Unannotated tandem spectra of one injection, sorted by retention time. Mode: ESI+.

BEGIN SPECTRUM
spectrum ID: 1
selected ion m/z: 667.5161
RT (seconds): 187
309.2101:19%
323.2259:24%
383.2469:4%
607.4956:24%
665.3776:1%
667.5165:100%
END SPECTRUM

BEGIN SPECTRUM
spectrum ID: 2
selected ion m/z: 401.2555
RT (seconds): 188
88.1184:4%
89.1167:2%
123.0485:5%
165.0685:3%
183.0648:5%
237.1066:7%
311.2848:7%
312.2919:60%
318.1499:16%
323.2278:89%
341.0918:50%
341.2001:6%
343.1844:6%
365.3199:4%
383.2492:28%
383.2988:2%
383.3223:20%
383.3665:5%
384.2770:2%
384.2887:7%
401.2572:100%
END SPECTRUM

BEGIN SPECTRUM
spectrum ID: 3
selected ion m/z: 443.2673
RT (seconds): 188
309.2093:19%
323.2251:100%
383.2447:21%
443.2640:24%
END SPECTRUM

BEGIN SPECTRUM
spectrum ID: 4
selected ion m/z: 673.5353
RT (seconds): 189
329.2426:100%
367.2803:18%
389.2627:6%
613.5007:7%
673.5323:64%
END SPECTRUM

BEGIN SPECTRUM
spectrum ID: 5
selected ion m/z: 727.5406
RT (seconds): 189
309.2091:12%
323.2247:10%
383.2493:9%
443.2665:14%
607.4935:15%
667.5157:100%
727.5385:10%
END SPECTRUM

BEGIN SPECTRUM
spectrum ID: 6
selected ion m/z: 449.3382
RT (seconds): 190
59.0632:40%
104.9919:7%
315.2241:7%
367.2831:100%
389.2601:33%
393.0656:4%
407.2609:4%
449.3395:73%
END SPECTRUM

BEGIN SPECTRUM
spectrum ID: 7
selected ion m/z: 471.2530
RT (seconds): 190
127.0150:1%
165.0310:1%
254.2509:1%
323.2240:4%
327.2897:3%
328.2936:18%
413.2665:3%
435.2823:1%
436.2869:15%
454.2066:1%
454.2352:1%
454.2989:6%
456.3210:1%
471.2539:100%
END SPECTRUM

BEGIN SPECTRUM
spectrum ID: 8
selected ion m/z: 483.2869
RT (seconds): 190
59.0635:1%
67.0588:3%
95.0827:4%
113.0978:17%
217.1623:1%
270.2433:3%
283.1797:7%
323.2265:5%
341.2046:6%
341.2187:7%
363.2198:4%
367.2852:15%
371.1829:1%
371.2196:6%
396.2170:1%
423.2025:7%
423.2460:8%
423.2765:16%
423.3346:10%
423.3621:8%
439.1970:5%
442.2935:5%
483.2816:100%
END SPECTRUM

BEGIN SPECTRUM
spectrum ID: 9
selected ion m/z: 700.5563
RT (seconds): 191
177.1115:4%
313.3176:2%
356.1884:2%
356.2297:5%
356.2903:80%
356.3322:2%
367.2797:8%
517.3837:27%
618.3249:2%
640.5523:2%
641.3713:48%
659.2842:39%
683.5353:18%
700.5569:100%
END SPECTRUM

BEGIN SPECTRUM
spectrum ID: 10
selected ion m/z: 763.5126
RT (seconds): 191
309.2126:13%
383.2459:8%
401.2577:6%
419.2025:1%
419.2230:5%
419.2758:1%
419.3307:1%
475.2903:2%
479.2669:1%
580.3997:1%
616.1614:1%
629.4103:1%
635.4568:1%
635.4901:9%
653.4954:11%
667.5251:2%
690.4374:1%
690.4678:2%
703.3858:1%
703.4551:1%
703.5176:1%
704.3995:2%
705.4274:1%
705.4799:2%
727.5333:20%
728.4799:1%
746.4656:1%
763.5140:100%
END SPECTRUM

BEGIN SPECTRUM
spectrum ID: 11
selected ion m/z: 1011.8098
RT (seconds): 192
309.2083:4%
635.4838:2%
667.5142:86%
727.5350:10%
951.7155:3%
1011.8046:100%
END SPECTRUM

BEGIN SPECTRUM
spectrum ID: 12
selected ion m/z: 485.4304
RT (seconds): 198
83.0891:4%
88.1158:2%
100.1132:54%
298.3026:4%
365.2178:3%
440.2980:4%
485.4310:100%
END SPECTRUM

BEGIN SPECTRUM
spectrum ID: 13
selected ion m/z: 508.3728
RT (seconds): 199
88.1141:78%
100.1116:4%
118.1254:38%
171.1366:2%
191.1091:4%
297.2787:10%
364.2097:7%
379.1642:13%
404.2164:8%
404.2481:6%
435.1642:6%
448.1876:16%
448.2306:6%
455.3421:4%
463.3705:4%
491.2713:2%
491.2947:14%
491.3933:17%
508.3731:100%
END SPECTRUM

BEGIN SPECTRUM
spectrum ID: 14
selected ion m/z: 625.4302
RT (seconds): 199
100.1131:1%
223.0472:3%
234.1150:2%
279.1693:1%
279.2270:2%
361.2043:2%
413.2501:2%
425.3188:1%
453.1281:1%
503.1898:2%
505.1531:1%
505.1690:1%
509.1517:1%
509.1957:6%
521.2015:5%
524.3821:1%
537.3149:1%
563.1320:1%
563.2338:3%
563.3212:1%
565.1594:1%
565.1836:3%
565.2368:16%
565.3510:4%
581.2515:2%
607.4562:1%
625.4316:100%
END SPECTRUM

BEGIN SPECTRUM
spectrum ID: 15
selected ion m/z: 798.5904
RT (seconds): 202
113.1327:2%
149.0233:20%
167.0332:6%
261.1491:3%
279.1594:9%
391.2836:100%
408.3117:4%
END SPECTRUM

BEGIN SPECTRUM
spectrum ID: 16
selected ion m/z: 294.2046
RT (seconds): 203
57.0721:12%
88.1111:12%
102.1266:29%
113.9521:56%
123.0564:20%
130.9748:18%
131.9513:21%
131.9605:12%
151.0918:13%
155.9981:14%
157.0466:24%
161.0959:100%
164.1035:13%
165.0553:18%
174.0065:76%
192.0096:18%
203.1062:60%
209.1363:30%
210.1185:26%
221.1092:34%
221.1204:54%
234.0525:67%
235.0791:16%
235.1505:16%
238.1392:24%
252.1742:20%
277.1810:38%
294.2040:78%
END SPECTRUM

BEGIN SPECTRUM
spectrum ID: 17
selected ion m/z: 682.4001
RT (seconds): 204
59.0631:3%
119.0846:4%
133.0643:3%
237.1680:3%
279.1173:3%
353.1848:6%
525.2136:4%
531.2733:9%
553.4292:4%
581.2803:11%
608.2726:3%
609.2677:4%
637.2845:12%
637.3356:100%
665.3474:22%
680.1676:3%
END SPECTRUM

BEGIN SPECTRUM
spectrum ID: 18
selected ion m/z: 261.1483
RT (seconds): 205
88.1121:24%
96.9627:5%
98.9742:100%
99.9758:49%
139.9985:91%
140.9630:31%
141.0054:59%
158.9945:39%
159.0307:26%
159.9972:20%
160.0258:39%
178.0223:21%
201.0623:52%
201.0925:15%
242.9915:16%
END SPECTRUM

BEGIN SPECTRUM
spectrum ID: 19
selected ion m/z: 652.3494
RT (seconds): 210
88.1133:17%
184.0734:1%
261.1085:3%
262.1096:1%
309.2769:1%
367.2632:2%
367.2797:1%
368.2715:3%
368.2907:1%
397.2850:1%
532.1635:1%
537.4725:1%
592.0823:1%
592.2351:1%
592.2626:1%
592.3141:1%
635.3523:4%
652.3507:100%
END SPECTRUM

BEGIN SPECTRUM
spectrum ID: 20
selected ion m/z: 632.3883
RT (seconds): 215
88.1118:2%
100.1133:3%
101.0714:1%
102.1274:13%
241.0943:1%
241.1040:2%
242.1042:2%
242.1415:1%
242.2840:37%
299.1356:2%
335.1232:2%
397.2890:1%
399.2023:1%
413.2625:2%
425.3140:3%
425.3280:3%
455.3432:1%
520.9933:1%
532.2673:3%
533.2737:16%
572.2230:3%
572.3913:3%
597.4102:4%
597.4423:4%
600.4437:2%
614.1267:1%
615.4347:4%
632.3865:100%
END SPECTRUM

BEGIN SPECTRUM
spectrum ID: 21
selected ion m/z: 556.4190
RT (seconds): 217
89.0616:8%
133.0643:9%
133.0855:18%
177.0908:89%
283.1680:4%
371.2259:100%
414.2690:3%
496.2336:3%
521.3792:3%
539.2853:4%
539.3914:6%
539.4163:11%
END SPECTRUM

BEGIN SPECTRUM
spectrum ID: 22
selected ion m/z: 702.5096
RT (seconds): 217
133.0657:1%
133.0842:1%
149.0246:1%
177.0910:20%
184.0695:2%
221.1217:1%
279.1599:1%
312.3171:1%
312.3665:1%
371.2479:1%
391.2756:2%
391.2926:2%
503.2848:6%
523.2816:1%
642.3235:1%
642.4164:1%
642.4271:1%
667.4687:1%
685.3137:1%
685.5225:1%
702.5123:100%
END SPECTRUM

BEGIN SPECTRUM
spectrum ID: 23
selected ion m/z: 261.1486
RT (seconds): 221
71.0882:9%
82.9984:19%
88.1132:13%
98.9780:100%
99.9771:16%
99.9842:3%
140.0022:35%
140.0384:12%
140.9631:29%
141.0047:23%
141.0166:17%
141.0370:12%
141.0412:22%
150.0631:9%
158.0669:9%
158.9963:9%
159.0309:44%
159.9966:27%
160.0428:38%
201.1006:25%
201.1396:15%
202.1126:10%
202.9683:10%
219.0977:21%
END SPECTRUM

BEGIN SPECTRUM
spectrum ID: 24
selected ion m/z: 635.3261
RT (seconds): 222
163.1111:2%
173.0966:1%
219.1739:4%
241.1954:2%
271.2042:2%
279.1105:1%
297.1312:1%
335.1920:1%
361.0957:2%
361.1200:1%
467.1410:7%
523.1960:11%
575.2779:1%
579.2603:18%
633.3167:1%
635.3215:100%
END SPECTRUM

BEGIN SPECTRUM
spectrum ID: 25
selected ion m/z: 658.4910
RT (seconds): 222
133.0654:2%
177.0904:24%
459.2556:5%
658.4853:100%
END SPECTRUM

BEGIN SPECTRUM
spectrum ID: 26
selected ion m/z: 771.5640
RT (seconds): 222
309.2771:7%
381.1800:2%
381.3024:11%
413.2659:100%
764.6784:2%
768.0765:3%
771.5626:39%
END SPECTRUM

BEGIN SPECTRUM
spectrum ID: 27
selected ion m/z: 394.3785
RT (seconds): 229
59.0631:100%
149.0233:28%
150.0267:32%
151.0283:45%
152.0318:14%
168.0366:4%
169.0377:8%
170.0415:3%
195.1231:10%
263.1530:2%
264.1556:2%
281.1643:7%
282.1695:6%
311.1792:3%
377.3250:11%
394.3776:79%
END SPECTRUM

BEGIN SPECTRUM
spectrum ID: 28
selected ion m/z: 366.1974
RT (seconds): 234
88.1135:42%
127.0861:3%
139.0128:2%
201.0443:12%
223.1101:6%
279.0924:100%
282.1805:2%
283.1790:3%
324.1958:3%
331.2580:4%
349.2925:5%
366.1986:36%
END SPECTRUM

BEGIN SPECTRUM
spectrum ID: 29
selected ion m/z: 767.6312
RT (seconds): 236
117.0917:4%
175.1327:7%
233.1732:6%
291.2160:4%
483.3510:100%
750.6044:33%
767.6321:70%
END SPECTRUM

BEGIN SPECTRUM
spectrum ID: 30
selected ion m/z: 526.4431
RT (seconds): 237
88.1133:67%
327.2004:2%
413.2680:2%
473.4324:2%
491.4487:2%
509.3975:2%
526.4447:100%
END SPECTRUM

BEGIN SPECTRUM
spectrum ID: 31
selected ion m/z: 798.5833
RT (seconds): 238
113.1333:2%
149.0230:20%
167.0334:6%
261.1476:3%
279.1586:8%
391.2836:100%
408.3087:3%
780.5445:2%
798.5818:19%
END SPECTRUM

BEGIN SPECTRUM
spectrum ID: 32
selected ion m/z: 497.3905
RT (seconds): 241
59.0634:17%
88.1176:7%
100.1170:6%
184.0729:36%
185.0723:5%
283.1787:16%
284.1801:13%
303.1497:5%
316.9521:5%
332.8849:5%
395.2419:6%
409.2080:6%
413.2655:25%
415.2721:49%
437.1871:8%
437.2847:5%
437.3147:12%
437.3435:5%
438.2059:5%
441.2318:8%
453.2533:9%
462.4045:17%
462.4192:5%
479.2785:5%
479.3320:14%
479.4011:18%
480.4178:6%
497.3907:100%
END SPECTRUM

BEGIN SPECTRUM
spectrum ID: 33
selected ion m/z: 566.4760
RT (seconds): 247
88.1130:30%
368.4456:1%
369.3495:31%
369.3762:3%
391.3102:1%
393.2880:2%
415.2899:2%
419.3481:1%
432.2229:1%
479.3511:1%
479.3749:6%
530.4615:2%
566.4755:100%
END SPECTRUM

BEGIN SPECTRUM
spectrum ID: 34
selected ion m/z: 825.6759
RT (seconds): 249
117.0913:4%
175.1323:8%
233.1740:6%
291.2160:5%
349.2574:3%
541.3923:100%
808.6459:35%
825.6733:75%
END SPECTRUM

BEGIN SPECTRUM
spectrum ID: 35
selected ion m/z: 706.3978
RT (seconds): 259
88.1138:17%
89.0614:1%
184.0732:4%
309.1995:2%
309.2788:10%
310.2838:4%
311.2928:2%
316.1895:4%
413.2644:8%
621.4280:1%
644.3589:2%
644.3903:4%
646.1713:2%
646.2864:2%
646.4323:2%
671.5492:1%
688.6295:2%
689.3595:2%
689.4747:3%
689.4936:1%
697.9413:2%
701.9420:4%
702.2021:5%
702.4425:1%
702.8938:1%
703.0502:1%
703.4646:1%
706.3962:100%
END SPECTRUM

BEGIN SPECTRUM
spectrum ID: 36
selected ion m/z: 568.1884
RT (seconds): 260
73.0501:5%
147.0678:9%
207.0354:9%
221.0840:9%
223.0658:23%
237.0775:50%
266.9989:21%
281.0514:94%
297.0797:7%
311.0951:5%
326.9534:4%
341.0111:16%
355.0717:72%
371.0989:84%
415.0365:22%
429.0826:4%
445.9231:6%
465.2399:4%
503.1183:21%
507.9062:3%
508.1862:7%
508.2229:5%
515.4294:5%
519.1372:92%
551.1760:4%
551.3383:4%
551.4012:17%
568.1879:100%
END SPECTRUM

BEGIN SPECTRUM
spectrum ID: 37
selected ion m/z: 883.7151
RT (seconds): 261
117.0911:3%
175.1324:7%
233.1745:5%
291.2161:5%
349.2572:3%
407.3004:2%
599.4340:100%
866.6862:36%
883.7151:89%
END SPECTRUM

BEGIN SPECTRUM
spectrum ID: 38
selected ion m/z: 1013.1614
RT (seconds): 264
133.0857:15%
307.2627:13%
309.2779:100%
310.2831:19%
338.3399:11%
351.2081:7%
353.3063:8%
360.3228:12%
371.2235:11%
416.2587:11%
432.2837:13%
520.3294:7%
551.3173:7%
564.3550:7%
595.3174:10%
652.5034:10%
675.6815:30%
951.2245:9%
951.3480:8%
953.1147:13%
953.2651:13%
953.4437:11%
1002.6432:8%
1004.8938:15%
1008.6257:14%
1008.8953:43%
1009.1391:47%
1009.6337:15%
END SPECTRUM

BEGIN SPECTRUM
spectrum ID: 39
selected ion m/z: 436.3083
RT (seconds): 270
71.0861:2%
98.9767:3%
113.1325:2%
149.0233:57%
167.0335:11%
261.1458:3%
279.1567:10%
374.2722:10%
376.2877:100%
391.2828:59%
419.1619:2%
419.3106:3%
END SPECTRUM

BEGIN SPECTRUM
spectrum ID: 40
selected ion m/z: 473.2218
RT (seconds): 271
147.0210:12%
147.1158:3%
165.0306:4%
210.9925:3%
229.0016:4%
305.0308:4%
361.0962:9%
361.1928:2%
413.2646:14%
417.1583:100%
473.2208:60%
END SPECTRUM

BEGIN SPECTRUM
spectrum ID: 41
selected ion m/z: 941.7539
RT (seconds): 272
117.0916:3%
175.1328:5%
233.1753:6%
291.2156:5%
349.2588:3%
407.2959:4%
657.4767:100%
924.7308:31%
941.7596:100%
END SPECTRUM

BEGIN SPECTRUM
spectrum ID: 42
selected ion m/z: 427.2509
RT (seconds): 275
88.1129:3%
164.9850:11%
179.0005:18%
180.9738:1%
194.9954:1%
219.0310:1%
247.0627:10%
261.0804:4%
263.0577:1%
329.1416:2%
344.9844:1%
427.2496:100%
END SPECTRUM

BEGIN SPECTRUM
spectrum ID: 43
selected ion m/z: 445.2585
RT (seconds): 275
164.9849:11%
167.0730:2%
178.9996:13%
247.0632:4%
247.0747:3%
261.0680:2%
296.9936:3%
312.2974:4%
329.1346:3%
410.3667:4%
427.2488:100%
427.3334:10%
428.3751:12%
END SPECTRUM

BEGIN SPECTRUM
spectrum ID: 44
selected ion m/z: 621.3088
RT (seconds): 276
159.0798:1%
213.1628:1%
215.1422:3%
223.0513:9%
241.0613:1%
241.1948:1%
243.1736:1%
271.2051:7%
279.1139:9%
297.1241:1%
335.1761:10%
397.0583:3%
433.1516:4%
453.1213:15%
509.1834:45%
565.2459:31%
619.3291:1%
621.3067:100%
END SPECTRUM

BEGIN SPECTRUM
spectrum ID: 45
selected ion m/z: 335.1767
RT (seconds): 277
57.0707:1%
88.1153:1%
121.0998:2%
131.0446:1%
149.0243:15%
157.0990:1%
159.0786:3%
159.0919:1%
187.0263:1%
193.0409:2%
200.1228:2%
201.1610:2%
205.0881:3%
213.1633:8%
215.1455:13%
223.0516:9%
225.0610:2%
239.0717:4%
241.1626:4%
243.1747:16%
256.1969:2%
269.1863:5%
271.2075:28%
277.1429:4%
279.1156:16%
281.1328:11%
283.1448:8%
335.1770:100%
END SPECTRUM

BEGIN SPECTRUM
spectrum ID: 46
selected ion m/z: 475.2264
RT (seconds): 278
147.0203:9%
148.0228:3%
148.1174:2%
149.0237:3%
305.0292:3%
306.0410:2%
307.0401:2%
361.0968:4%
362.0949:4%
363.0991:6%
363.1739:3%
417.1562:7%
418.1617:28%
419.1635:100%
475.2259:80%
END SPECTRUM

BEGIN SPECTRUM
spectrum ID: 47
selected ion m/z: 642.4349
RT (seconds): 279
119.0871:2%
385.2940:3%
457.1341:2%
487.3355:3%
505.3509:4%
511.1876:4%
512.1893:9%
513.1927:10%
568.2556:4%
569.2574:10%
624.3171:4%
625.3196:100%
625.4068:8%
642.4348:6%
END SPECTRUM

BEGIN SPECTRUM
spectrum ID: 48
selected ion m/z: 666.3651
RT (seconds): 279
335.1770:2%
433.1541:3%
453.1204:3%
509.1839:12%
565.2460:10%
621.3078:100%
666.3655:86%
END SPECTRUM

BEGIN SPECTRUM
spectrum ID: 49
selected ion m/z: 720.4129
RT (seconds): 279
83.0870:1%
100.1134:12%
509.1827:1%
565.2487:1%
621.3063:10%
718.1152:1%
720.4111:100%
END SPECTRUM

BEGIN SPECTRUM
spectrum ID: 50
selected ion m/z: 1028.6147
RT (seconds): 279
391.2843:2%
509.1829:6%
565.2457:9%
621.3080:100%
638.3354:40%
1028.6105:15%
END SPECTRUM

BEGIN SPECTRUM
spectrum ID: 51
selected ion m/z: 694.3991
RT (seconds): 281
74.0989:10%
509.1860:1%
565.2508:1%
579.5328:5%
621.3063:11%
694.3959:100%
END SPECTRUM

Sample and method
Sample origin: Rattus norvegicus
Material: plasma
Sex: Male
Time: 4 week of age
Method: RP LC-QTOF
Treatment: untrained control
Strain: high capacity runner (HCR)
Title: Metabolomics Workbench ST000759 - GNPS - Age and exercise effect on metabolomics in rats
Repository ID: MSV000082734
